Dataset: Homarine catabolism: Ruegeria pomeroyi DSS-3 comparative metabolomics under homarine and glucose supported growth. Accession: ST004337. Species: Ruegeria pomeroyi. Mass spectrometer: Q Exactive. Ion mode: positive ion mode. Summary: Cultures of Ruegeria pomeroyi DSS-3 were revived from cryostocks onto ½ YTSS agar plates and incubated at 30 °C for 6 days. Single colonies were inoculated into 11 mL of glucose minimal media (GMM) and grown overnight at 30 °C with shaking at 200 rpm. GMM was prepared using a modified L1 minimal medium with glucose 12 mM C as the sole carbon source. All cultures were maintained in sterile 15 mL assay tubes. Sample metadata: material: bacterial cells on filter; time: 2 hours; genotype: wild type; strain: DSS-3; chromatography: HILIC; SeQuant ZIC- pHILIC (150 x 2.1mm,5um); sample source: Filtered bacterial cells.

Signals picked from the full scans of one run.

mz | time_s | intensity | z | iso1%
311.233 | 540 | 1.6e4 | - | -
227.200 | 540 | 1.6e4 | - | -
250.988 | 541 | 7.0e4 | - | -
146.081 | 541 | 1.9e4 | - | -
256.263 | 541 | 4.0e4 | - | -
98.985 | 541 | 3.8e4 | - | -
206.102 | 541 | 2.1e4 | - | -
113.035 | 541 | 1.6e4 | - | -
130.086 | 542 | 8.7e4 | - | -
391.961 | 542 | 3.8e4 | - | -
160.097 | 542 | 3.3e4 | - | -
333.169 | 542 | 2.9e4 | - | -
140.107 | 542 | 1.6e4 | - | -
213.094 | 543 | 3.7e4 | - | -
150.027 | 543 | 3.1e4 | - | -
199.127 | 544 | 2.8e4 | - | -
106.053 | 545 | 2.9e4 | - | -
192.175 | 545 | 2.6e4 | - | -
397.139 | 545 | 2.3e4 | - | -
172.097 | 546 | 3.1e4 | - | -
162.128 | 546 | 1.8e4 | - | -
186.113 | 548 | 1.6e4 | - | -
169.093 | 549 | 2.3e4 | - | -
273.123 | 549 | 1.6e4 | - | -
233.112 | 549 | 1.6e4 | - | -
198.062 | 551 | 3.1e4 | - | -
420.332 | 551 | 2.1e4 | - | -
99.044 | 551 | 1.6e4 | - | -
209.987 | 552 | 2.4e4 | - | -
154.044 | 552 | 1.8e4 | - | -
73.065 | 552 | 1.7e4 | - | -
210.113 | 553 | 3.7e4 | - | -
101.035 | 553 | 1.8e4 | - | -
137.107 | 553 | 1.7e4 | - | -
98.091 | 553 | 1.7e4 | - | -
156.138 | 554 | 1.8e4 | - | -
224.128 | 555 | 7.4e4 | - | -
218.102 | 555 | 5.9e4 | - | -
500.056 | 556 | 2.6e4 | - | -
208.133 | 556 | 1.6e4 | - | -
93.022 | 557 | 5.6e4 | - | -
313.983 | 557 | 5.2e4 | - | -
143.154 | 557 | 3.1e4 | - | -
226.779 | 557 | 1.7e4 | - | -
225.016 | 557 | 1.7e4 | - | -
91.055 | 558 | 4.7e4 | - | -
252.144 | 558 | 3.6e4 | - | -
724.013 | 558 | 3.3e4 | - | -
226.781 | 558 | 2.7e4 | - | -
475.297 | 558 | 2.3e4 | - | -
95.019 | 558 | 2.1e4 | - | -
152.107 | 558 | 1.6e4 | - | -
103.087 | 559 | 1.8e4 | - | -
89.071 | 559 | 1.7e4 | - | -
550.563 | 559 | 1.7e4 | - | -
158.981 | 559 | 1.6e4 | - | -
722.016 | 560 | 5.9e4 | - | -
117.068 | 560 | 2.8e4 | - | -
60.058 | 561 | 1.5e5 | - | -
159.115 | 561 | 6.2e4 | - | -
666.054 | 561 | 2.2e4 | - | -
113.035 | 561 | 2.1e4 | - | -
133.064 | 561 | 2.1e4 | - | -
123.918 | 561 | 1.9e4 | - | -
123.100 | 562 | 1.6e5 | - | -
133.061 | 562 | 1.3e5 | - | -
194.048 | 562 | 4.0e4 | - | -
60.067 | 562 | 3.4e4 | - | -
120.096 | 562 | 2.6e4 | - | -
75.097 | 562 | 2.1e4 | - | -
786.164 | 563 | 8.8e4 | 1 | 36
157.097 | 563 | 7.4e4 | - | -
874.572 | 563 | 2.6e4 | - | -
201.092 | 563 | 2.3e4 | - | -
136.076 | 564 | 1.4e5 | - | -
457.112 | 564 | 1.1e5 | 1 | 26
107.050 | 564 | 2.2e4 | - | -
179.162 | 564 | 1.8e4 | - | -
115.050 | 565 | 8.5e4 | - | -
160.122 | 566 | 5.8e4 | - | -
270.148 | 566 | 5.4e4 | - | -
214.099 | 566 | 4.8e4 | - | -
173.056 | 566 | 3.5e4 | - | -
507.045 | 566 | 2.7e4 | - | -
140.107 | 566 | 1.8e4 | - | -
284.099 | 567 | 1.4e5 | - | -
152.057 | 567 | 1.3e5 | - | -
76.103 | 567 | 7.3e4 | - | -
145.097 | 567 | 5.2e4 | - | -
345.003 | 567 | 3.0e4 | - | -
123.967 | 567 | 1.6e4 | - | -
165.055 | 568 | 1.0e5 | - | -
141.066 | 568 | 4.4e4 | - | -
142.086 | 568 | 2.9e4 | - | -
823.067 | 568 | 2.7e4 | - | -
191.111 | 568 | 2.2e4 | - | -
341.009 | 568 | 2.1e4 | - | -
97.077 | 569 | 1.4e5 | - | -
69.045 | 569 | 1.3e5 | - | -
112.087 | 569 | 1.2e5 | - | -
85.077 | 569 | 9.2e4 | - | -
140.082 | 569 | 9.0e4 | - | -
111.092 | 569 | 7.6e4 | - | -
84.056 | 569 | 6.9e4 | - | -
100.087 | 569 | 6.7e4 | - | -
114.067 | 569 | 6.1e4 | - | -
363.553 | 569 | 5.3e4 | - | -
144.102 | 569 | 4.8e4 | - | -
94.046 | 569 | 4.4e4 | - | -
100.051 | 569 | 3.9e4 | - | -
209.987 | 569 | 3.4e4 | - | -
135.044 | 569 | 2.7e4 | - | -
151.097 | 569 | 2.7e4 | - | -
735.993 | 569 | 2.6e4 | - | -
72.045 | 569 | 2.2e4 | - | -
609.057 | 570 | 1.4e5 | - | -
449.049 | 570 | 4.7e4 | - | -
198.089 | 570 | 3.6e4 | - | -
580.558 | 570 | 3.4e4 | - | -
119.049 | 570 | 3.1e4 | - | -
232.044 | 570 | 3.1e4 | - | -
188.092 | 570 | 2.5e4 | - | -
873.574 | 570 | 2.3e4 | - | -
84.058 | 570 | 2.0e4 | - | -
185.128 | 570 | 1.8e4 | - | -
602.068 | 570 | 1.6e4 | - | -
872.077 | 570 | 1.1e5 | - | -
505.048 | 570 | 6.8e4 | - | -
500.055 | 570 | 5.3e4 | - | -
611.054 | 570 | 5.1e4 | - | -
716.025 | 572 | 1.1e5 | - | -
291.119 | 572 | 6.6e4 | - | -
654.073 | 572 | 2.9e4 | - | -
874.074 | 572 | 1.6e5 | - | -
495.063 | 572 | 1.4e5 | - | -
873.075 | 572 | 1.4e5 | - | -
389.056 | 572 | 9.7e4 | - | -
312.547 | 572 | 8.3e4 | - | -
553.558 | 572 | 6.4e4 | - | -
474.553 | 572 | 5.4e4 | - | -
578.562 | 572 | 4.3e4 | - | -
610.056 | 572 | 4.0e4 | - | -
525.558 | 572 | 4.0e4 | - | -
95.050 | 572 | 3.7e4 | - | -
716.562 | 572 | 2.8e4 | - | -
127.062 | 572 | 2.6e4 | - | -
82.946 | 572 | 2.2e4 | - | -
215.088 | 572 | 2.0e4 | - | -
150.027 | 572 | 1.9e4 | - | -
720.019 | 573 | 9.9e4 | - | -
337.051 | 573 | 7.3e4 | - | -
394.048 | 573 | 5.9e4 | - | -
554.557 | 573 | 5.7e4 | - | -
713.566 | 573 | 5.7e4 | - | -
714.028 | 573 | 5.1e4 | - | -
103.131 | 573 | 4.9e4 | - | -
71.038 | 573 | 4.5e4 | - | -
498.058 | 573 | 4.3e4 | - | -
555.555 | 573 | 4.3e4 | - | -
397.044 | 573 | 3.8e4 | - | -
88.064 | 573 | 3.1e4 | - | -
151.131 | 573 | 2.2e4 | - | -
419.552 | 574 | 1.4e5 | - | -
662.061 | 574 | 1.4e5 | - | -
395.047 | 574 | 1.3e5 | - | -
723.052 | 574 | 1.0e5 | - | -
871.079 | 574 | 9.7e4 | - | -
123.092 | 574 | 6.4e4 | - | -
740.566 | 574 | 4.0e4 | 1 | 70
470.558 | 574 | 3.2e4 | - | -
181.999 | 574 | 3.1e4 | - | -
869.079 | 574 | 2.8e4 | - | -
96.056 | 574 | 2.0e4 | - | -
105.091 | 574 | 1.7e4 | - | -
537.166 | 574 | 1.7e4 | - | -
447.052 | 575 | 1.1e5 | - | -
166.086 | 575 | 6.9e4 | - | -
552.559 | 575 | 6.8e4 | - | -
870.078 | 575 | 6.1e4 | - | -
550.562 | 575 | 3.4e4 | - | -
875.569 | 575 | 3.1e4 | - | -
213.094 | 575 | 3.0e4 | - | -
475.551 | 575 | 2.7e4 | - | -
605.562 | 575 | 2.5e4 | - | -
309.551 | 575 | 2.2e4 | - | -
73.035 | 575 | 1.6e4 | - | -
144.066 | 576 | 1.2e5 | - | -
313.545 | 576 | 6.9e4 | - | -
666.055 | 576 | 4.1e4 | - | -
523.562 | 576 | 2.8e4 | - | -
183.035 | 576 | 2.5e4 | - | -
581.557 | 576 | 2.2e4 | - | -
879.065 | 576 | 2.2e4 | - | -
658.067 | 577 | 1.7e5 | - | -
418.553 | 577 | 1.4e5 | - | -
875.072 | 577 | 1.3e5 | 1 | 82
603.066 | 577 | 1.1e5 | - | -
289.041 | 577 | 7.6e4 | - | -
341.045 | 577 | 6.3e4 | - | -
206.122 | 577 | 3.0e4 | - | -
